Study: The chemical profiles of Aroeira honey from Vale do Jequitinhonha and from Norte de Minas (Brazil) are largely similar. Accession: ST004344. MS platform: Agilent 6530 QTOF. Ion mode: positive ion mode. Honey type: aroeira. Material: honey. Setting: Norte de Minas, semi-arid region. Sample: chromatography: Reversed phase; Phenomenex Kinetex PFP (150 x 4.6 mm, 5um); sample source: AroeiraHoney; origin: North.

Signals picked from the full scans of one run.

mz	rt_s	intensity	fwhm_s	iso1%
393.186	683	1.3e3	4	-
352.096	683	1.2e3	27	-
223.028	683	1.2e3	3	-
123.043	683	9.8e2	6	-
193.016	683	3.1e3	5	-
232.061	683	2.9e3	6	-
377.088	683	2.2e3	3	-
385.082	683	2.1e3	5	-
213.043	683	1.8e3	6	-
575.093	683	1.6e3	4	-
277.098	683	1.5e3	6	-
122.129	683	1.5e3	6	-
307.110	683	1.4e3	6	-
194.993	683	1.4e3	5	-
209.114	683	1.3e3	9	-
159.082	683	1.3e3	32	-
150.110	683	1.3e3	5	-
223.063	683	1.3e3	4	-
334.154	683	1.3e3	6	-
167.034	683	1.2e3	13	-
233.135	683	1.0e3	4	-
231.068	684	3.4e3	5	-
387.052	684	3.4e3	4	25
597.309	684	3.1e3	5	40
160.989	684	3.0e3	5	-
315.154	684	2.8e3	9	27
221.065	684	2.0e3	5	-
232.065	684	2.0e3	5	-
559.117	684	1.9e3	3	-
163.006	684	1.9e3	4	-
303.141	684	1.8e3	3	-
521.167	684	1.7e3	3	-
191.000	684	1.6e3	4	-
235.095	684	1.6e3	11	-
271.088	684	1.4e3	4	-
455.031	684	1.4e3	5	-
420.201	684	1.3e3	6	-
581.108	684	1.2e3	3	-
369.098	684	1.2e3	4	-
240.989	684	1.2e3	4	-
180.994	684	1.2e3	5	-
399.075	684	1.2e3	3	-
330.171	684	1.1e3	9	-
252.062	684	1.1e3	5	-
408.154	684	1.1e3	5	-
295.111	684	9.8e2	13	-
108.056	684	3.6e3	5	-
210.968	684	3.4e3	4	-
225.015	684	3.3e3	5	23
255.088	684	2.8e3	4	-
255.116	684	2.6e3	4	30
177.993	684	2.4e3	4	-
178.997	684	2.3e3	5	-
265.037	684	1.9e3	4	-
222.020	684	1.5e3	3	-
359.170	684	1.4e3	3	-
105.036	684	1.4e3	6	-
227.057	684	1.3e3	4	-
324.974	684	1.3e3	5	-
202.010	684	1.2e3	5	-
243.060	684	1.2e3	4	-
189.040	684	1.2e3	4	-
451.021	684	1.2e3	4	-
223.096	684	1.1e3	11	-
237.076	684	1.1e3	5	-
133.063	684	9.8e2	5	-
341.154	684	9.8e2	5	-
130.064	685	4.1e3	5	-
264.054	685	2.9e3	5	-
427.099	685	2.9e3	11	-
220.025	685	2.5e3	3	-
367.141	685	2.2e3	7	-
307.056	685	1.9e3	4	-
107.047	685	1.5e3	6	-
287.016	685	1.5e3	5	-
247.086	685	1.5e3	4	-
105.032	685	1.4e3	8	-
106.040	685	1.3e3	4	-
147.981	685	1.1e3	4	-
111.044	685	1.1e3	10	-
287.147	685	1.1e3	8	-
261.044	685	1.1e3	12	-
337.116	685	1.1e3	10	-
164.928	685	1.0e3	10	-
179.066	685	9.8e2	9	-
403.195	685	9.7e2	8	-
254.110	685	2.4e3	5	-
149.059	685	1.9e3	4	-
174.090	685	1.5e3	6	-
136.075	685	1.5e3	4	-
133.926	685	1.4e3	27	-
159.077	685	1.3e3	3	-
488.268	686	2.1e3	4	-
332.139	686	1.8e3	17	-
317.120	686	1.3e3	9	-
350.103	686	1.2e3	9	-
223.066	686	1.1e3	6	-
247.132	686	1.1e3	6	-
279.117	686	1.1e3	8	-
210.148	686	1.0e3	4	-
139.074	686	9.7e2	10	-
205.081	686	1.5e3	5	-
299.057	686	1.3e3	5	-
111.090	686	1.1e3	3	-
133.048	686	1.0e3	6	-
155.104	687	1.1e3	18	-
273.098	687	1.1e3	5	-
214.033	687	1.0e3	5	-
339.225	687	9.8e2	4	-
170.992	687	9.6e2	4	-
270.086	687	2.1e3	5	-
268.063	687	1.7e3	11	-
223.062	687	1.2e3	13	-
144.077	687	1.1e3	4	-
116.048	687	9.8e2	4	-
163.073	688	2.3e3	9	-
128.949	688	1.4e3	8	-
391.283	688	1.0e3	6	-
230.011	688	2.5e3	4	-
109.072	688	1.9e3	15	-
207.030	688	1.6e3	3	-
120.952	688	1.3e3	5	-
349.183	688	1.2e3	10	-
144.098	688	1.0e3	5	-
152.902	688	9.8e2	14	-
382.150	688	9.7e2	5	-
172.040	689	1.6e3	4	-
144.043	689	3.3e3	5	-
348.086	689	1.5e3	35	-
172.072	690	9.7e2	5	-
309.120	690	1.7e3	2	-
283.143	690	1.6e3	5	-
515.152	690	1.0e3	10	-
114.090	690	9.9e2	11	-
355.171	691	3.3e3	7	29
384.202	691	3.3e3	4	36
410.176	691	1.5e3	5	-
334.156	691	1.1e3	4	-
267.117	691	3.6e3	6	-
235.092	691	3.6e3	4	-
149.056	691	2.1e3	6	-
244.940	691	2.0e3	61	-
185.116	691	1.6e3	3	-
234.148	691	1.3e3	9	-
111.041	691	1.2e3	5	-
395.200	691	1.1e3	11	-
745.419	691	9.9e2	4	-
339.132	691	9.6e2	8	-
331.106	692	2.0e3	8	-
217.104	692	1.5e3	13	-
132.079	692	1.5e3	4	-
311.136	692	1.1e3	6	-
436.186	692	1.8e3	3	-
259.120	692	1.7e3	8	-
339.227	692	1.4e3	4	-
363.116	692	1.3e3	7	-
247.127	692	1.2e3	8	-
306.998	692	9.5e2	8	-
185.115	693	3.2e3	5	-
150.125	693	1.9e3	7	-
300.159	693	1.6e3	6	-
194.071	693	1.2e3	6	-
142.947	693	1.2e3	3	-
137.962	693	1.1e3	4	-
270.114	693	1.1e3	5	-
307.106	693	9.8e2	6	-
255.057	693	3.9e3	5	-
257.134	693	3.3e3	7	-
325.034	693	3.0e3	6	-
135.079	693	2.5e3	5	-
336.118	693	2.1e3	5	-
157.120	693	2.0e3	5	-
459.126	693	1.9e3	4	-
505.209	693	1.8e3	5	-
245.076	693	1.7e3	5	-
389.194	693	1.5e3	5	-
419.154	693	1.4e3	2	-
195.066	693	1.3e3	5	-
475.091	693	1.2e3	3	-
317.123	693	1.1e3	7	-
351.134	693	1.0e3	5	-
295.113	693	9.7e2	4	-
417.205	693	9.6e2	6	-
603.268	694	3.7e3	3	-
625.248	694	3.5e3	3	44
171.147	694	3.2e3	5	-
171.099	694	2.3e3	6	-
309.085	694	2.2e3	5	-
153.020	694	2.1e3	6	-
422.173	694	2.0e3	3	-
252.107	694	1.7e3	6	-
647.231	694	1.4e3	3	-
240.136	694	1.3e3	8	-
481.113	694	1.3e3	3	-
111.088	694	1.3e3	9	-
253.139	694	1.1e3	12	-
389.111	694	1.1e3	4	-
279.116	694	1.1e3	4	-
465.137	694	1.0e3	5	-
249.040	694	4.0e3	7	-
232.132	694	3.8e3	44	-
193.069	694	3.6e3	7	-
213.076	694	2.5e3	5	-
153.089	694	2.1e3	5	-
120.079	694	2.0e3	17	-
453.114	694	1.6e3	5	-
279.088	694	1.2e3	4	-
321.123	694	1.2e3	8	-
443.159	694	1.1e3	4	-
347.016	694	1.1e3	4	-
441.295	694	1.0e3	17	-
218.152	695	1.9e3	5	-
128.142	695	1.5e3	19	-
162.090	695	1.1e3	6	-
284.057	695	1.1e3	6	-
341.266	695	1.1e3	16	-
237.109	695	1.0e3	14	-
414.268	695	2.0e3	13	-
241.120	695	1.9e3	5	-
641.336	695	1.5e3	4	-
265.023	695	1.2e3	4	-
124.989	695	1.2e3	21	-
225.146	695	1.0e3	9	-
267.114	696	3.0e3	9	-
257.130	696	2.6e3	4	-
349.094	696	1.9e3	8	-
259.124	696	1.7e3	9	-
109.070	696	1.5e3	8	-
251.124	696	1.4e3	6	-
313.173	696	1.3e3	9	-
393.188	696	1.2e3	4	-
291.195	696	1.1e3	17	-
237.161	696	9.7e2	4	-
229.140	696	2.9e3	4	-
377.178	696	1.1e3	7	-
114.064	696	9.9e2	15	-
477.820	697	1.1e3	18	-
144.099	697	1.1e3	5	-
273.163	697	1.4e3	5	-
100.931	697	1.3e3	39	-
528.223	697	1.3e3	4	-
269.099	697	1.2e3	7	-
311.109	697	1.1e3	4	-
190.085	697	1.1e3	4	-
473.827	697	1.0e3	12	-
224.143	698	1.3e3	5	-
441.801	698	1.3e3	22	-
283.080	698	9.6e2	5	-
386.142	699	2.5e3	4	34
337.120	699	1.7e3	10	-
408.122	699	1.6e3	4	-
150.126	699	1.5e3	7	-
207.030	699	1.3e3	8	-
237.102	699	1.2e3	5	-
194.116	699	1.0e3	9	-
273.169	699	1.6e3	5	-
532.299	699	1.5e3	4	-
412.176	699	1.5e3	6	-
224.139	699	1.3e3	8	-
124.110	699	1.3e3	4	-
133.048	699	1.2e3	10	-
279.112	699	1.1e3	4	-
227.124	700	3.3e3	8	27
223.128	700	3.1e3	6	-
195.090	700	2.1e3	5	-
181.051	700	1.7e3	5	-
265.102	700	1.2e3	4	-
143.059	700	1.2e3	13	-
105.033	700	1.1e3	10	-
170.995	700	1.1e3	6	-
385.138	700	1.0e3	5	-
116.930	700	9.6e2	8	-
227.122	700	3.6e3	7	-
261.102	700	1.9e3	6	-
122.130	700	1.5e3	8	-
149.094	700	1.3e3	8	-
281.041	700	1.1e3	4	-
263.120	700	1.0e3	10	-
243.119	701	2.1e3	6	-
414.193	701	1.7e3	5	-
105.067	701	1.4e3	10	-
149.113	701	1.3e3	11	-
406.217	701	2.6e3	5	49
261.128	701	1.8e3	18	-
280.151	701	1.7e3	4	-
223.094	701	1.2e3	15	-
209.112	701	1.1e3	4	-
241.120	702	2.1e3	3	-
318.123	702	1.4e3	5	-
395.227	702	1.2e3	4	-
213.073	702	1.1e3	3	-
353.098	702	3.1e3	5	18
410.149	702	2.2e3	4	-
446.169	702	1.5e3	6	-
455.179	702	1.3e3	15	-
249.106	702	9.7e2	3	-
323.087	703	1.0e3	4	-
335.146	703	1.2e3	10	-
144.099	703	1.0e3	3	-
334.147	704	2.6e3	4	-
217.098	704	1.7e3	7	-
132.100	704	1.2e3	45	-
353.299	704	1.0e3	13	-
136.111	704	2.0e3	14	-
201.120	704	1.8e3	18	-
142.121	704	1.5e3	8	-
307.111	704	1.4e3	11	-
316.166	704	1.3e3	6	-
255.057	704	1.2e3	6	-
144.076	704	1.1e3	7	-
153.133	704	1.0e3	19	-
269.134	704	1.0e3	5	-
369.060	705	1.8e3	36	-
382.146	705	1.5e3	14	-
198.128	705	1.5e3	6	-
134.095	705	1.3e3	5	-
451.163	705	1.1e3	4	-
425.210	705	1.0e3	7	-
127.071	705	9.9e2	16	-
108.079	705	3.9e3	79	-
331.171	705	1.8e3	13	-
186.146	705	1.3e3	8	-
221.115	705	1.2e3	19	-
179.068	705	1.1e3	16	-
399.167	705	9.6e2	3	-
344.147	706	2.8e3	5	-
255.118	706	1.5e3	15	-
128.948	706	1.2e3	6	-
245.079	706	1.2e3	4	-
367.121	706	1.1e3	8	-
239.087	706	1.0e3	9	-
441.295	706	1.0e3	13	-
325.129	706	1.0e3	6	-
417.196	706	9.7e2	7	-
265.100	706	9.6e2	4	-
277.097	706	9.6e2	7	-
232.025	706	2.2e3	4	-
311.108	706	1.6e3	5	-
299.158	706	1.4e3	6	-
319.111	706	1.3e3	6	-
349.101	706	1.3e3	4	-
133.048	706	1.2e3	19	-
151.111	706	1.1e3	13	-
153.089	706	1.1e3	18	-
391.142	706	1.1e3	5	-
239.124	706	1.1e3	8	-
336.110	706	9.8e2	5	-
393.116	707	3.5e3	6	41
107.048	707	3.3e3	6	-
328.073	707	3.1e3	3	-
175.022	707	3.1e3	4	-
379.106	707	2.8e3	4	-
249.040	707	2.7e3	5	-
469.152	707	2.7e3	4	37
363.117	707	2.5e3	5	-
217.050	707	2.3e3	4	-
194.975	707	2.1e3	5	-
368.096	707	2.0e3	3	-
235.058	707	1.6e3	4	-
685.361	707	1.4e3	3	-
402.088	707	1.4e3	3	-
223.063	707	1.4e3	10	-
365.030	707	1.2e3	3	-
253.076	707	1.2e3	4	-
371.063	707	1.2e3	4	-
446.796	707	1.1e3	20	-
306.102	707	1.1e3	3	-
257.137	707	1.1e3	6	-
261.042	707	1.1e3	10	-
272.997	707	1.1e3	3	-
361.102	707	1.1e3	7	-
355.086	707	1.0e3	3	-
495.096	707	4.2e3	3	28
262.236	707	3.1e3	5	23
329.069	707	2.2e3	4	-
133.097	707	2.1e3	7	-
221.029	707	1.8e3	3	-
273.174	707	1.4e3	5	-
251.023	707	1.4e3	7	-
479.116	707	1.2e3	3	-
279.116	707	1.2e3	9	-
233.136	707	1.1e3	8	-
213.043	707	9.8e2	9	-
237.108	708	2.7e3	5	-
289.098	708	2.0e3	4	-
325.120	708	1.7e3	5	-
331.107	708	1.7e3	14	-
105.042	708	1.6e3	3	-
251.126	708	1.3e3	9	-
108.054	708	1.1e3	4	-
198.147	708	1.7e3	5	-
198.125	708	1.6e3	6	-
299.057	708	1.5e3	5	-
179.140	708	1.4e3	11	-
397.138	708	1.3e3	7	-
335.139	708	1.2e3	5	-
361.219	708	1.2e3	12	-
126.966	708	1.1e3	46	-
421.206	708	9.7e2	4	-
212.104	709	3.8e3	4	-
